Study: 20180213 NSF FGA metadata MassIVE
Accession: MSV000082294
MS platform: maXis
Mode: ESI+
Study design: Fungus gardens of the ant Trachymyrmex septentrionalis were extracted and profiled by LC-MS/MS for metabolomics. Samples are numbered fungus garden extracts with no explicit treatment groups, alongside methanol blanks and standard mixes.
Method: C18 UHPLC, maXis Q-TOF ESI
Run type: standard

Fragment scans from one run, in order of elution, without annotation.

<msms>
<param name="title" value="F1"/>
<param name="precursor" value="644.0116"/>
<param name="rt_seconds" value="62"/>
<masses>105.9836 107.9718 188.0324 244.9402 248.9828 276.8214 309.9497 318.9928 332.8663 452.9757 477.9953 480.0041 483.6703 538.0552 566.8764 582.0186 601.9815 602.0247 603.0201 605.1448 614.9866 623.9221 644.0114</masses>
<heights>14.2 30.2 20.0 9.5 11.3 8.9 8.7 15.4 11.1 6.3 12.1 19.6 9.7 11.3 18.4 44.1 8.7 68.4 12.1 5.5 11.5 5.7 100.0</heights>
</msms>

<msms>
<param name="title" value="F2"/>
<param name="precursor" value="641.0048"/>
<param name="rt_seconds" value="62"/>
<masses>168.0058 320.8667 331.0044 374.8629 435.9908 453.9927 456.0060 474.8418 477.9928 497.4627 538.0069 540.0093 541.9948 563.0657 582.0280 585.7700 601.9479 602.0271 602.7769 603.0204 604.0327 606.0490 606.6266 622.0343</masses>
<heights>11.5 8.3 9.1 7.1 11.2 4.1 10.2 8.1 7.9 10.5 8.1 11.1 9.6 14.5 9.8 9.3 4.8 100.0 4.5 19.2 4.9 11.7 8.2 6.5</heights>
</msms>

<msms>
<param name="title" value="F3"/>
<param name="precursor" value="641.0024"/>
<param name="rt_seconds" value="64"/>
<masses>193.2392 298.8229 340.0005 350.9406 396.7617 408.7493 460.9740 491.9518 541.9871 564.6738 582.0158 601.0729 602.0226 603.0308 604.0223</masses>
<heights>4.4 10.4 10.1 7.9 10.1 7.2 9.6 8.2 11.2 4.4 13.6 9.8 100.0 31.9 8.6</heights>
</msms>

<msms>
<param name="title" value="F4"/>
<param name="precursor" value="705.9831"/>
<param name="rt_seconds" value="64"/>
<masses>228.9776 316.8808 360.8213 400.8508 411.7672 441.8986 517.9738 526.7226 528.5836 541.6359 551.0719 573.9470 582.0170 583.0067 585.6746 600.9499 602.0207 603.0085 622.0240 640.4641 642.5545 642.7756 644.0222 645.0253 680.0258 686.9731 698.9745 705.9779</masses>
<heights>9.1 12.2 9.0 7.4 13.7 11.0 9.0 5.9 11.8 11.0 12.4 8.5 5.0 6.5 11.3 7.5 39.5 6.2 7.4 6.0 3.8 7.4 100.0 26.1 9.0 9.7 6.0 72.6</heights>
</msms>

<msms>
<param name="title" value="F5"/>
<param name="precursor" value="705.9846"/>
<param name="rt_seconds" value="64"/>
<masses>116.0098 189.0449 316.8280 341.1826 394.0228 432.9757 448.8228 499.9890 514.7222 515.9394 544.9423 553.9734 581.7281 582.0170 601.9518 602.0190 602.9738 617.9836 621.9684 622.0275 644.0005 665.9717 666.1165 685.9732 686.9614 699.9512 703.9836 705.9830</masses>
<heights>11.3 6.7 8.9 11.0 15.0 7.0 8.9 9.0 7.3 8.9 4.9 7.0 9.4 6.8 11.5 46.9 8.1 8.4 8.4 9.8 100.0 4.4 6.8 9.3 8.0 8.0 6.8 76.2</heights>
</msms>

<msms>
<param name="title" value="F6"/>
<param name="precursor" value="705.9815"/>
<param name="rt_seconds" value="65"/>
<masses>132.9973 140.0002 176.0309 271.0370 290.0823 432.8451 457.9882 482.9008 495.0756 495.9495 499.9819 559.9569 582.0356 602.0215 602.0751 603.0355 619.9587 622.0285 637.9961 643.2798 644.0118 645.0038 646.6477 657.9612 660.9844 667.9971 685.9827 705.9810</masses>
<heights>15.0 10.2 16.6 8.3 16.2 8.5 9.9 6.4 8.5 12.0 14.9 13.3 19.8 38.7 16.5 10.6 13.8 20.3 8.3 5.0 100.0 12.3 9.9 7.7 8.3 16.0 13.0 51.7</heights>
</msms>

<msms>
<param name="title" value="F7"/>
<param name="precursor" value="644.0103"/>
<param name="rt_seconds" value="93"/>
<masses>253.9701 269.9633 294.9447 380.9773 425.8977 433.9284 439.7636 444.7947 456.0048 460.9709 498.9682 517.9995 520.0106 521.9844 529.3994 537.9546 539.0037 541.0109 562.7925 582.0270 602.0187 605.9168 619.9431 637.9685 642.0036 644.0090</masses>
<heights>5.4 13.5 8.8 6.4 6.7 6.6 4.7 4.2 6.7 8.3 8.2 12.5 8.9 3.8 6.6 6.4 5.8 4.6 4.8 11.5 46.6 4.1 7.0 11.2 6.5 100.0</heights>
</msms>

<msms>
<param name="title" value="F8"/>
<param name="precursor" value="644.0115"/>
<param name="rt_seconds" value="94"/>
<masses>237.9431 248.9856 271.9298 288.9722 304.2808 308.9746 309.9858 332.9361 371.9594 376.7662 378.9690 391.9758 418.7748 446.0009 459.2172 461.8109 475.9054 477.9799 484.8022 527.2061 582.0132 583.0280 601.9304 602.0197 604.0293 620.9725 639.9978 644.0105</masses>
<heights>5.4 6.1 7.0 8.9 3.6 8.2 6.6 3.7 9.8 4.8 5.2 5.0 6.5 7.6 6.3 7.4 3.6 6.9 6.1 6.3 13.3 4.8 4.6 27.4 5.9 7.7 5.9 100.0</heights>
</msms>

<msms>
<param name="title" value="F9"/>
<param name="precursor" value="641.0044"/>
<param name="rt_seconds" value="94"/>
<masses>394.9786 395.8834 410.8388 420.9758 425.8313 449.1380 455.9874 494.7639 518.0036 537.7946 540.0025 562.8937 572.8720 579.9518 601.9669 602.0219 603.0297 603.0475 604.0435 617.9623 620.0022 641.0024</masses>
<heights>12.3 4.2 6.7 8.1 7.2 7.6 5.1 9.5 7.4 4.3 14.5 4.8 7.6 8.5 6.6 100.0 17.9 22.9 8.0 9.5 8.8 48.2</heights>
</msms>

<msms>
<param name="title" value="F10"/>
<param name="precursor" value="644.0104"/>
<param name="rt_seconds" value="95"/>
<masses>250.9744 400.7676 405.1438 455.9987 466.8049 496.8910 499.9922 515.9355 518.0067 519.9943 523.9883 530.6877 531.5317 535.8620 538.0151 539.9921 542.0430 558.1365 559.0076 563.0556 579.9448 602.0229 602.9646 637.9662 644.0065</masses>
<heights>7.6 11.2 7.7 11.3 8.6 7.5 9.0 9.3 4.7 5.5 15.1 6.9 5.0 7.3 10.8 8.4 6.6 5.2 8.6 6.1 8.6 72.0 9.0 10.6 100.0</heights>
</msms>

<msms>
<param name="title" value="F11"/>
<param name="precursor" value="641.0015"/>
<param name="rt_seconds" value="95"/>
<masses>310.8802 351.9540 393.9683 455.9974 476.0013 492.7453 496.0364 521.0059 531.7744 540.0041 540.9933 545.7874 582.0156 602.0195 603.0132 603.0620 622.0286 640.9948</masses>
<heights>4.9 8.4 5.5 4.2 6.2 8.0 5.3 3.3 5.3 4.6 3.2 2.3 4.0 100.0 6.5 7.4 7.3 12.7</heights>
</msms>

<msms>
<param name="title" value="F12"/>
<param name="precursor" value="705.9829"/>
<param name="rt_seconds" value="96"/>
<masses>362.8968 476.9864 496.1623 511.1317 539.0361 562.0178 575.9543 582.0113 583.0183 594.1425 599.9733 602.0204 603.0277 604.0342 606.9564 614.0150 622.0333 637.9688 644.0038 644.0516 645.0193 665.9839 666.9828 668.0519 677.9729 688.0087 690.0203 705.9806</masses>
<heights>10.4 9.8 11.7 7.0 11.5 13.3 9.4 12.0 7.0 6.4 7.3 40.3 11.6 11.3 7.7 6.3 11.1 9.3 43.3 10.0 11.2 6.4 7.8 7.0 9.2 10.6 8.0 100.0</heights>
</msms>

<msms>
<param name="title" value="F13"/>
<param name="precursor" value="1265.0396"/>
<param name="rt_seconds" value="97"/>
<masses>292.9576 474.7251 491.2132 534.7253 643.9595 644.0092 645.0285 646.0094 747.6839 847.6244 900.1428 994.9108 1061.4521 1235.8860</masses>
<heights>7.8 4.6 8.4 5.6 19.3 100.0 20.7 13.1 19.1 4.9 15.9 5.3 6.3 7.5</heights>
</msms>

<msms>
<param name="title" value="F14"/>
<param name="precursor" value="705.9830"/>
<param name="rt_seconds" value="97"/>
<masses>376.0121 393.9820 412.9563 424.0089 431.1957 433.0156 455.9847 456.8362 460.7171 477.9996 495.7231 497.9986 503.1149 517.9996 540.0128 582.9850 602.0248 602.1559 603.0283 634.7922 640.0432 644.0109 644.9691 653.4634 679.9730 686.9156 687.0026 705.9762</masses>
<heights>11.0 7.4 6.9 8.5 8.8 10.0 6.1 7.7 7.4 6.5 5.0 7.7 6.1 6.5 6.7 8.9 24.1 7.9 7.5 6.1 11.2 72.1 5.5 5.3 7.4 8.2 5.9 100.0</heights>
</msms>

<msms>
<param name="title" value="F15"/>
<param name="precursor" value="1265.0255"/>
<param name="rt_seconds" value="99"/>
<masses>175.0326 195.1083 437.1780 544.7177 568.7029 596.8478 598.1940 602.0576 610.8090 644.0139 644.5657 645.0051 645.0511 707.0001 748.0354 786.1153 820.8062 870.5259 968.7381 1087.0818 1089.3547 1097.7224 1108.5291 1204.5891</masses>
<heights>14.6 8.0 3.6 4.9 6.0 4.7 6.3 10.6 8.5 100.0 4.7 6.9 24.1 9.9 5.2 8.7 7.9 5.2 5.3 7.4 4.3 8.2 6.4 5.8</heights>
</msms>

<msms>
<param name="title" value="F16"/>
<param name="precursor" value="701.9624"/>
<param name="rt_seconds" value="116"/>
<masses>239.0943 270.0334 270.9693 288.0092 328.9872 341.8171 350.7980 439.7903 457.9886 502.0200 509.9566 517.9417 525.8171 533.7499 548.8514 555.9400 571.9767 591.9628 602.0250 619.9244 622.0161 624.9888 641.0353 644.0067 644.9965 659.9973 677.9913 688.0165</masses>
<heights>8.9 18.4 17.8 14.0 14.0 12.5 18.4 10.8 14.2 15.7 9.7 10.4 12.7 12.1 12.7 12.3 7.4 11.4 41.9 19.7 8.3 10.8 10.6 100.0 9.5 19.3 14.0 11.0</heights>
</msms>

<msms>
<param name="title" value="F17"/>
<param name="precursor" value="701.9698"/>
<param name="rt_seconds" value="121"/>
<masses>310.8240 470.7125 475.9777 502.7670 517.1815 529.9206 602.0177 602.0604 603.0287 623.0126 644.0008 644.9962 645.0468 665.9490 685.9932</masses>
<heights>12.8 6.5 5.5 20.4 13.5 10.8 22.9 23.3 14.4 7.0 100.0 20.4 10.6 8.6 19.7</heights>
</msms>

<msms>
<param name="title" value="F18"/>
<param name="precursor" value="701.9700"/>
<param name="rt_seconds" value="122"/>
<masses>311.8542 412.9634 453.1471 520.0081 564.7055 602.0223 603.0357 619.9757 621.9744 638.9998 641.0189 644.0137 645.0163 648.6324 679.9926 685.9614 692.9908</masses>
<heights>5.2 9.6 6.9 8.6 10.4 45.7 8.0 5.0 8.6 8.9 10.0 100.0 6.1 10.2 10.0 11.3 5.7</heights>
</msms>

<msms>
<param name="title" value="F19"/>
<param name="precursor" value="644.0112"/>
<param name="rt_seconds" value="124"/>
<masses>191.9607 355.9627 406.9121 414.8032 415.9735 440.7255 449.8995 455.9773 463.7867 475.9995 481.0559 485.9497 494.7547 499.9845 542.1317 562.0018 582.0179 583.0272 602.0188 602.9002 603.0045 619.9633 620.9624 639.9694 644.0206</masses>
<heights>10.0 5.8 7.8 8.2 7.0 4.6 12.0 10.1 3.7 6.0 6.9 6.1 4.5 11.7 11.0 7.3 13.4 7.7 64.2 7.0 5.8 7.3 7.0 8.6 100.0</heights>
</msms>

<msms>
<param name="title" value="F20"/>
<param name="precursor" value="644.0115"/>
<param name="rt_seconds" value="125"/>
<masses>289.9448 308.9324 384.8954 415.9591 436.9720 495.6553 517.9906 520.0013 561.9781 579.9363 580.1166 582.0008 583.9350 599.9545 601.9223 602.0194 603.0226 604.0308 619.9645 639.9830 641.0046 644.0021</masses>
<heights>8.5 5.8 7.1 5.6 8.6 5.4 10.7 5.6 4.0 4.9 5.1 9.2 4.6 15.4 5.1 46.0 19.2 5.6 8.1 8.4 8.9 100.0</heights>
</msms>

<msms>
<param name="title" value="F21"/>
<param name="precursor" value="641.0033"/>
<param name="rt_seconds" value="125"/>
<masses>288.9480 289.9774 331.9504 455.9863 476.9294 478.0241 500.0043 517.9992 538.0031 540.0016 541.0300 546.3698 558.0228 577.0675 582.0303 602.0263 603.0339 604.0107 631.0005 640.9963</masses>
<heights>6.4 9.5 3.6 6.3 9.0 8.1 5.5 14.0 10.0 5.3 3.8 10.0 5.7 4.2 6.2 100.0 13.3 6.6 5.8 20.5</heights>
</msms>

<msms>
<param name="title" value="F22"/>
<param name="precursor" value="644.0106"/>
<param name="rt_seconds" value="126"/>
<masses>192.8491 230.0194 270.0066 311.0114 330.9401 351.9605 424.8139 436.9681 456.7281 480.9879 484.7713 485.4648 497.9977 513.1632 518.0096 539.9890 541.9974 542.6013 602.0181 603.0256 604.0414 618.9659 620.1071 631.4976 637.9821 639.9486 640.9741 644.0078</masses>
<heights>4.5 5.4 7.1 6.5 5.8 5.0 5.1 6.4 5.9 9.2 7.2 5.3 4.3 4.9 23.5 5.1 7.9 8.0 34.5 10.4 4.5 5.5 8.8 6.0 5.0 9.0 17.0 100.0</heights>
</msms>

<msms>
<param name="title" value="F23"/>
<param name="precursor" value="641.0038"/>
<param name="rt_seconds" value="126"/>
<masses>222.9165 290.9191 362.9400 412.9564 435.1243 464.1488 475.7704 479.2167 500.7639 509.0255 537.9996 540.9703 541.9882 542.0136 561.9969 582.0081 592.0801 595.1578 598.6202 601.7577 601.9681 602.0252 603.0231 604.0146 622.0242 641.0038</masses>
<heights>5.0 7.3 7.1 7.2 6.3 5.6 6.6 9.5 9.1 5.9 8.3 6.2 7.7 7.7 7.3 10.2 4.6 12.0 7.4 4.0 16.8 100.0 13.2 5.5 4.9 23.8</heights>
</msms>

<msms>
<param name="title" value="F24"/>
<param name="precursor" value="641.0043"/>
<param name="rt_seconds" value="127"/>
<masses>326.8237 382.8374 400.9498 439.9659 455.9951 473.0015 478.0084 506.7787 518.0071 525.7884 538.0223 540.0230 542.0157 563.0305 582.0148 602.0200 603.0289 618.9799 619.9666 630.9730 641.0103</masses>
<heights>6.0 4.8 3.5 2.7 3.9 4.2 3.7 4.3 4.5 4.2 2.4 5.0 4.1 6.3 2.2 100.0 9.1 2.4 16.2 4.1 21.8</heights>
</msms>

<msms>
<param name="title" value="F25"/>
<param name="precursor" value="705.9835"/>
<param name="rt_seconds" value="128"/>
<masses>125.0346 211.1326 212.9790 255.1463 266.9592 351.9445 362.7702 396.9056 478.7797 510.8295 518.0094 518.9931 519.6501 532.0762 540.0048 582.0181 602.0186 602.8309 603.0452 616.1320 622.0406 644.0201 644.1125 645.0210 645.9705 686.9869 689.9846 705.9819</masses>
<heights>11.2 12.2 14.9 12.2 13.8 12.0 13.3 12.6 11.0 13.1 11.0 10.0 9.5 10.7 14.5 34.0 40.2 9.2 10.2 11.8 26.6 100.0 11.3 11.8 9.9 10.5 9.7 90.3</heights>
</msms>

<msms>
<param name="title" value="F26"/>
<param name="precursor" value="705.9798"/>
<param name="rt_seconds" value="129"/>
<masses>117.0040 185.8749 307.8271 357.9590 436.1945 447.8477 452.8223 453.9952 478.0026 489.9931 518.0032 540.0472 573.7221 575.9662 579.9691 583.0367 599.9633 602.0203 603.0333 622.0353 623.0262 644.0116 645.0190 646.0076 685.9596 687.9835 703.9787 705.9840</masses>
<heights>10.8 11.6 10.0 8.5 9.5 6.9 7.4 11.1 17.2 11.7 13.0 10.1 9.1 7.2 13.2 16.5 22.8 79.2 18.0 9.0 9.5 100.0 34.7 7.4 11.2 8.0 7.4 90.9</heights>
</msms>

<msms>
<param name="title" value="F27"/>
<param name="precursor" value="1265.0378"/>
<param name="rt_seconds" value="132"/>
<masses>162.0493 200.9598 544.1324 570.1577 598.7167 627.9520 643.9343 644.0108 644.1223 644.3257 644.9473 645.0179 646.0008 647.7667 787.2842 823.1342 835.6306 844.3399 949.5375 1002.8212 1012.4214 1028.8188 1036.8253 1087.4579 1105.5950 1141.9847 1168.3218</masses>
<heights>5.9 9.3 2.7 3.0 8.4 5.9 10.4 100.0 7.8 7.4 6.3 10.8 6.5 2.9 5.3 5.4 3.7 7.3 4.8 7.7 3.4 3.4 5.0 8.2 2.6 4.4 7.1</heights>
</msms>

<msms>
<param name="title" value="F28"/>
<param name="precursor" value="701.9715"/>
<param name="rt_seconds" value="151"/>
<masses>358.9003 370.1217 386.8293 450.1311 474.7482 538.9348 547.1185 581.9866 586.9232 592.6986 602.0311 644.0115 645.0201 645.9317 646.0197 679.9838</masses>
<heights>10.7 9.9 10.3 15.1 10.9 14.2 7.3 11.0 10.4 8.5 21.0 100.0 8.0 8.0 8.0 9.5</heights>
</msms>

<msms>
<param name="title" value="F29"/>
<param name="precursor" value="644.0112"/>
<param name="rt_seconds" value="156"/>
<masses>207.0329 276.3363 279.0879 293.0147 307.0227 314.9852 335.0562 345.0056 348.0275 372.0444 376.9828 456.0083 457.0296 461.9960 495.9408 535.1011 540.0198 546.7025 546.9977 583.0715 598.0519 602.0189 602.0800 603.0292 604.0323 640.0272</masses>
<heights>8.4 18.3 12.8 23.9 10.3 12.5 10.3 9.7 5.1 20.0 11.7 18.3 17.3 13.6 17.1 9.5 24.7 5.6 6.8 9.9 7.0 100.0 12.5 25.3 7.2 11.9</heights>
</msms>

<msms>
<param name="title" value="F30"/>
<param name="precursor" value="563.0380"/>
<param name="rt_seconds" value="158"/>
<masses>124.0879 156.0147 158.0087 235.9908 273.0266 290.0013 292.9514 293.0122 293.3443 294.0168 295.0169 309.9690 327.0010 328.9811 344.9991 345.9839 363.0034 460.9557 469.8940 486.9618</masses>
<heights>6.2 11.5 4.8 4.1 4.1 3.2 4.9 100.0 2.3 15.6 13.3 3.7 3.9 3.2 4.5 5.0 3.1 3.9 2.3 3.5</heights>
</msms>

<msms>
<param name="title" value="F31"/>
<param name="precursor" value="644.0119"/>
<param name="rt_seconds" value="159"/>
<masses>206.9299 250.9858 271.0374 274.9960 279.0928 297.9873 305.9491 322.9840 323.8892 353.9366 374.9650 408.9590 425.8425 433.9818 435.9791 455.9890 475.9973 540.0066 582.0031 583.0104 600.9904 602.0195 603.0131 603.9781 620.9816 622.0031 637.9850 644.0063</masses>
<heights>9.2 13.7 12.6 10.8 9.2 13.7 10.5 12.9 12.7 13.2 11.3 10.8 8.3 10.7 13.4 11.6 15.6 14.0 35.0 13.5 13.9 100.0 30.1 10.5 11.6 9.4 9.2 56.2</heights>
</msms>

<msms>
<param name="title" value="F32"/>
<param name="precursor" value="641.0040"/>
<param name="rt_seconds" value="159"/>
<masses>227.9653 272.0318 284.9856 293.0119 376.9558 388.0255 408.0466 444.9522 455.9867 457.9756 459.9806 462.9095 477.9790 504.2918 519.0111 521.5898 538.0194 539.9943 540.0284 578.9971 582.0035 585.8786 596.9923 599.0197 602.0211 602.1420 602.9821 631.0115</masses>
<heights>8.5 8.5 8.2 7.9 7.0 4.7 8.8 4.8 5.5 6.4 7.7 7.6 6.4 6.6 6.8 6.3 4.8 9.3 4.8 6.8 13.8 5.8 5.1 6.2 100.0 4.0 16.8 8.4</heights>
</msms>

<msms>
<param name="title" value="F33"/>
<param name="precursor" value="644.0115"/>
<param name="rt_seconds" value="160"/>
<masses>108.0454 123.9998 230.7715 280.1071 314.9929 384.9286 455.9810 456.8883 478.0041 517.9989 527.8652 540.0113 541.0336 542.0072 562.0073 582.0222 587.0821 597.9463 602.0229 603.0200 603.1013 619.9689 622.0175 637.0146 637.9821 639.9808 640.9523 644.0095</masses>
<heights>13.6 12.7 11.9 18.1 12.2 12.2 10.8 11.3 14.0 13.6 11.9 16.2 12.4 14.9 12.4 30.2 10.3 11.1 100.0 33.2 16.7 33.8 12.2 10.2 11.6 23.5 10.2 51.0</heights>
</msms>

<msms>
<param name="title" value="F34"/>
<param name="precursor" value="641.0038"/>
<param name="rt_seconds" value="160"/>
<masses>234.0767 248.9856 272.9384 288.9203 328.0011 334.9222 384.9347 411.9104 430.8969 458.9365 467.0723 475.1660 477.9851 494.7993 518.0064 519.9946 538.0134 539.0510 540.0081 552.8690 580.9788 601.8858 602.0193 603.0208 604.0300 605.9485 607.5261 641.0017</masses>
<heights>8.1 4.8 7.0 4.1 4.5 4.7 5.9 5.1 3.7 5.3 4.5 4.0 3.6 3.4 5.4 6.4 4.1 6.4 7.9 4.8 6.9 4.7 100.0 7.8 7.1 3.0 2.7 24.3</heights>
</msms>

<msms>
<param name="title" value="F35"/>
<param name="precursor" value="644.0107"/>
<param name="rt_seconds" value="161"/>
<masses>125.9908 248.9800 249.9944 279.9813 331.0054 345.0072 371.9684 393.9548 404.1729 412.9412 430.9054 455.9849 462.9684 517.9824 521.9714 537.9969 540.0085 554.1385 562.0148 582.0131 584.0093 602.0222 603.0305 617.9783 619.9666 622.0272 640.9985 644.0082</masses>
<heights>25.0 11.1 13.8 16.2 14.3 13.4 11.3 16.2 14.6 14.3 11.4 16.9 13.1 11.3 16.6 21.4 38.6 13.4 19.6 29.3 13.8 100.0 41.5 16.1 13.3 11.6 18.4 99.0</heights>
</msms>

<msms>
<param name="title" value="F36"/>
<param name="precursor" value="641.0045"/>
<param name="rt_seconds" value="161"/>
<masses>168.0035 245.1236 290.9383 298.9886 314.9969 330.9924 334.9409 351.9508 403.0373 435.8848 456.0111 464.8123 477.9218 506.8191 512.8392 517.9991 540.0093 562.0078 566.2201 582.0089 583.0229 599.9591 601.5374 602.0201 603.0251 619.9733 621.0021 641.0022</masses>
<heights>5.3 3.6 5.6 4.4 6.8 7.8 4.0 3.1 5.5 4.9 4.9 3.6 5.8 5.8 4.6 5.8 7.1 4.2 3.9 3.3 5.5 3.8 3.9 100.0 17.3 5.3 5.0 21.6</heights>
</msms>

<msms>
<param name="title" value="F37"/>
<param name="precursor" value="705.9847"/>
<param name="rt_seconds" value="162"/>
<masses>291.8809 346.7103 366.9719 395.0157 457.9775 515.9501 518.0179 541.7183 544.7918 552.8215 558.0100 566.8159 582.0268 583.0405 585.0022 601.0177 602.0164 619.9746 622.0374 638.0408 640.0320 643.9147 644.0192 645.0140 665.9926 685.9628 692.0392 705.9824</masses>
<heights>5.5 8.5 8.0 12.1 9.3 5.3 11.5 8.3 9.6 13.7 9.7 8.5 5.2 11.8 11.9 10.0 30.6 10.4 8.2 8.3 10.7 5.7 78.2 23.7 18.1 22.0 6.8 100.0</heights>
</msms>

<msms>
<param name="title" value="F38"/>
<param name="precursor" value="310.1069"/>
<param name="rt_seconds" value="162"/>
<masses>145.0106 173.0484 182.0619 182.8816 210.0518 210.0921 238.0877 239.0826 272.9935 282.0756 283.0719 284.0771 295.1936</masses>
<heights>3.3 5.6 19.5 8.0 9.5 11.9 100.0 5.8 9.1 15.4 4.9 6.7 5.0</heights>
</msms>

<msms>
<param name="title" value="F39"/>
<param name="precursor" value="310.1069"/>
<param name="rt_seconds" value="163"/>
<masses>182.0629 183.0331 188.0765 210.0525 210.0856 211.0595 238.0851 238.9622 251.0827 270.9142 282.0793 283.0800 310.1084</masses>
<heights>8.5 5.7 12.6 12.3 11.1 7.8 100.0 2.9 5.4 6.3 43.0 17.3 33.9</heights>
</msms>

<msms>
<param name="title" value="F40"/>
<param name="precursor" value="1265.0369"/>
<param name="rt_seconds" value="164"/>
<masses>172.0333 226.9551 312.1092 347.7353 408.9388 432.8994 438.7261 588.6483 595.7654 602.7465 622.0332 636.2952 642.3734 642.9822 643.9211 644.0157 645.0163 645.9227 646.0229 646.5576 663.0248 690.8845 767.7707 846.7271 1029.6483</masses>
<heights>10.0 10.3 5.4 10.9 7.0 4.2 4.2 5.8 5.6 4.4 3.7 4.1 4.0 4.1 3.4 100.0 14.8 4.8 11.7 4.4 7.6 10.8 5.7 10.7 7.6</heights>
</msms>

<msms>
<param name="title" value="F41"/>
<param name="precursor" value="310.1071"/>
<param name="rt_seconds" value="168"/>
<masses>130.8832 140.9971 143.9958 155.9604 210.0572 210.1209 211.1053 213.8465 214.8583 236.0795 238.0872 239.0806 252.9022 254.0988 282.0748 283.0784 310.1069</masses>
<heights>7.7 9.1 7.3 9.4 7.2 7.9 7.7 10.0 10.0 7.1 100.0 4.8 8.3 9.7 72.9 21.8 32.1</heights>
</msms>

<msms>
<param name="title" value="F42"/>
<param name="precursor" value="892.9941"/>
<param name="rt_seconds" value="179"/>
<masses>140.0161 176.0303 285.0248 286.0345 306.9671 306.9927 307.0141 309.0022 328.9770 331.9866 378.9858 454.9057 484.9796 565.9456 568.4122 606.9810 607.0630 607.9776 608.9827 609.9880 622.0413 624.9898 625.9908 626.9905 646.9804 705.9767 711.4197 758.8872</masses>
<heights>9.0 15.1 15.9 11.6 10.9 10.2 8.5 11.3 12.1 9.7 12.6 16.7 8.8 11.5 10.9 39.1 11.1 11.8 30.2 22.4 18.8 100.0 21.4 52.5 13.7 12.3 8.9 10.9</heights>
</msms>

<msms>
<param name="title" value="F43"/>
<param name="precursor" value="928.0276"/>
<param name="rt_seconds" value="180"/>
<masses>243.8852 282.9508 287.0275 307.0015 307.9971 308.9983 310.0125 325.9612 328.9813 329.9904 340.9725 371.1875 449.3774 481.9584 488.9394 544.9050 606.9756 608.9570 622.0277 624.9968 642.9401 644.0009 666.8866 693.9653 698.0057 717.8164 740.8626 796.8857</masses>
<heights>8.1 5.9 6.2 100.0 7.6 11.5 8.2 8.2 6.5 6.5 6.9 5.8 7.0 11.0 10.1 8.8 9.5 12.1 8.2 31.4 6.1 13.6 8.4 7.6 7.1 7.1 6.8 7.4</heights>
</msms>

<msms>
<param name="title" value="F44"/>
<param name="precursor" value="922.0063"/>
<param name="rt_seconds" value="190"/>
<masses>240.8674 304.1254 385.9664 415.9587 513.6725 544.7695 571.9129 594.7814 615.0316 621.9957 622.0754 630.6082 644.0012 659.9244 672.1262 680.9371 695.9501 695.9991 699.9897 709.6526 709.9476 713.9716 728.5748 744.9857 780.5862 813.7354 818.6342 922.0168</masses>
<heights>9.3 12.3 10.9 18.2 7.9 8.9 13.3 9.3 8.9 7.3 11.7 9.7 6.3 10.1 8.5 12.3 7.3 7.1 13.5 14.1 14.5 15.7 8.3 7.3 8.1 11.9 14.3 100.0</heights>
</msms>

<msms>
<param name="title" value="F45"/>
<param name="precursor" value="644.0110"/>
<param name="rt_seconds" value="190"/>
<masses>214.9919 249.9020 274.9393 289.1036 332.0030 362.8498 380.7014 420.7755 475.9884 478.9633 515.9310 527.8285 538.0146 539.9695 540.0040 542.0180 559.9189 562.0009 582.0145 583.0057 602.0269 603.0300 617.9418 619.9451 620.9775 639.9856 641.0144 644.0159</masses>
<heights>6.5 7.2 6.3 6.1 7.5 6.4 7.2 6.3 6.7 6.9 7.0 6.3 11.7 6.7 10.2 9.3 9.7 10.7 27.7 8.3 100.0 22.5 7.4 15.5 6.7 12.8 10.5 83.0</heights>
</msms>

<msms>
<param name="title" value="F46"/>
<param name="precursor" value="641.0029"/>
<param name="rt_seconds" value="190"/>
<masses>127.0003 172.0305 288.9297 310.0013 315.9693 319.0587 332.9664 335.1722 346.0054 455.9916 459.8924 495.7826 508.9219 518.0127 518.7042 527.7904 538.0028 540.0186 542.0134 556.0628 601.8206 602.0251 602.1178 602.7115 603.0270 631.5112 632.0361 641.0105</masses>
<heights>7.1 5.0 5.6 4.5 6.6 4.9 6.2 6.6 4.3 5.1 5.6 4.9 7.1 4.9 4.4 5.1 5.7 4.8 4.4 4.4 7.2 100.0 9.2 4.8 5.0 5.8 8.6 8.1</heights>
</msms>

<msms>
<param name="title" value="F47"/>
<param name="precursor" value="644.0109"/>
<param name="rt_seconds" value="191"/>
<masses>98.9195 162.0524 232.9214 271.9348 274.9363 289.9854 290.0033 312.9672 386.8962 393.9778 454.7556 457.9857 459.9718 462.8833 466.7672 477.9867 479.9595 504.7922 511.9492 519.3038 523.0110 541.9984 543.0897 602.0289 603.0193 617.9598 637.9645 644.0109</masses>
<heights>11.5 7.6 14.5 9.8 7.3 7.3 11.5 11.5 7.2 9.2 11.0 7.9 7.8 7.8 8.4 7.5 12.3 8.2 8.5 7.0 7.6 9.9 7.6 100.0 41.3 17.7 9.0 81.9</heights>
</msms>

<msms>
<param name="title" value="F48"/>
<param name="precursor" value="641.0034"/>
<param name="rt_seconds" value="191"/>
<masses>257.0684 259.0817 272.9126 310.9407 328.9871 342.2256 351.9496 378.7793 383.8904 427.0609 456.0023 460.0032 529.7878 538.0221 540.0110 542.1148 579.8782 582.0117 594.2098 602.0153 602.9315 602.9664 603.0247 604.0218 622.0017 622.0320 637.9685 641.0068</masses>
<heights>10.7 11.4 11.6 6.5 9.7 9.3 8.4 10.2 7.7 6.0 5.6 6.9 7.0 8.6 15.2 7.7 6.9 32.1 7.2 100.0 7.2 6.4 42.6 6.1 8.7 8.1 5.8 18.7</heights>
</msms>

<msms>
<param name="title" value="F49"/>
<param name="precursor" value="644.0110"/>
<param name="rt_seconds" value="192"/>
<masses>186.9555 227.9026 268.9793 269.9662 290.9303 309.9596 389.8972 417.9634 455.9769 461.8365 476.9999 517.9991 519.0011 528.0403 538.0098 539.0107 539.9680 542.0014 562.0056 582.0129 582.1624 602.0221 602.0723 603.0316 622.0197 639.9584 641.0121 644.0115</masses>
<heights>14.1 9.6 10.7 13.2 12.0 10.5 12.0 11.2 12.4 10.5 15.1 21.0 11.5 10.0 15.2 12.4 11.5 20.1 9.3 26.4 11.9 93.9 17.3 46.6 10.0 13.2 13.5 100.0</heights>
</msms>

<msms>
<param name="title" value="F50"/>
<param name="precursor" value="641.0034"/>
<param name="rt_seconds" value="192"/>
<masses>186.0071 193.0167 194.8577 290.9947 310.9862 320.8328 333.0040 350.9004 393.9630 413.9729 424.8256 435.9723 451.9934 456.0091 476.9864 540.0046 541.0257 541.9983 562.0361 582.0112 583.0192 593.8246 599.9672 602.0257 603.0196 605.8792 637.9843 641.0090</masses>
<heights>3.5 3.2 4.3 5.0 5.9 3.5 4.6 4.6 3.3 3.6 3.6 5.1 3.9 5.7 4.8 13.4 3.1 6.4 3.2 7.8 4.0 3.2 3.7 100.0 8.1 3.9 6.7 11.9</heights>
</msms>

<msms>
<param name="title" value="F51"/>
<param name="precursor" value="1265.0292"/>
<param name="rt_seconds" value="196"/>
<masses>305.9272 394.0297 435.8307 445.1297 451.7816 509.7533 603.6567 622.0356 644.0062 645.0189 800.9129 922.0958 1026.5479 1042.3431 1063.5994 1070.6118 1126.6630 1142.5643 1142.9794</masses>
<heights>6.1 3.0 5.3 7.2 10.5 4.3 4.6 7.2 100.0 18.3 6.2 4.9 6.1 6.3 4.4 4.3 5.4 6.4 8.9</heights>
</msms>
